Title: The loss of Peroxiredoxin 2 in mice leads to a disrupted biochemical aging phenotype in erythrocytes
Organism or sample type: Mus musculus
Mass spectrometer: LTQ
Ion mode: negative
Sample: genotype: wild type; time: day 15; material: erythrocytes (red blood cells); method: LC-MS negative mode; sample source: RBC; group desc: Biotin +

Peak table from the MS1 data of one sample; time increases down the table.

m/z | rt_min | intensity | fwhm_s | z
102.2 | 6.08 | 8.2e3 | 49 | -
358.4 | 6.08 | 5.8e3 | 3 | -
479.5 | 6.08 | 5.6e3 | 5 | -
460.7 | 6.08 | 4.6e3 | 8 | -
349.3 | 6.08 | 3.3e3 | 4 | -
401.2 | 6.08 | 2.8e3 | 4 | -
499.4 | 6.08 | 2.6e3 | 5 | -
272.3 | 6.08 | 2.4e3 | 3 | -
337.4 | 6.08 | 2.2e3 | 4 | -
407.5 | 6.08 | 1.1e4 | 12 | -
595.9 | 6.08 | 1.0e4 | 2 | -
111.3 | 6.08 | 8.2e3 | 5 | -
661.7 | 6.08 | 7.1e3 | 3 | -
431.5 | 6.08 | 5.6e3 | 10 | -
177.2 | 6.08 | 5.6e3 | 39 | -
855.6 | 6.08 | 4.7e3 | 3 | -
715.8 | 6.08 | 4.5e3 | 5 | -
824.4 | 6.08 | 4.2e3 | 9 | -
355.2 | 6.08 | 3.9e3 | 3 | -
516.8 | 6.08 | 3.9e3 | 2 | -
208.2 | 6.08 | 3.8e3 | 12 | -
591.0 | 6.08 | 3.5e3 | 6 | -
326.6 | 6.09 | 4.5e3 | 6 | -
393.5 | 6.09 | 4.2e3 | 6 | -
273.3 | 6.09 | 3.9e3 | 3 | -
569.0 | 6.09 | 2.9e3 | 4 | -
498.4 | 6.09 | 2.9e3 | 5 | -
437.7 | 6.09 | 2.3e3 | 4 | -
352.7 | 6.10 | 1.2e4 | 3 | -
879.5 | 6.10 | 8.0e3 | 4 | -
641.6 | 6.10 | 4.3e3 | 8 | -
383.4 | 6.10 | 4.1e3 | 5 | -
707.2 | 6.10 | 3.5e3 | 9 | -
658.8 | 6.10 | 2.5e3 | 2 | -
260.1 | 6.10 | 1.9e3 | 4 | -
748.5 | 6.10 | 9.9e3 | 6 | -
786.5 | 6.10 | 8.3e3 | 11 | 1
372.2 | 6.10 | 7.5e3 | 5 | -
212.2 | 6.10 | 7.5e3 | 3 | -
473.5 | 6.10 | 7.0e3 | 18 | -
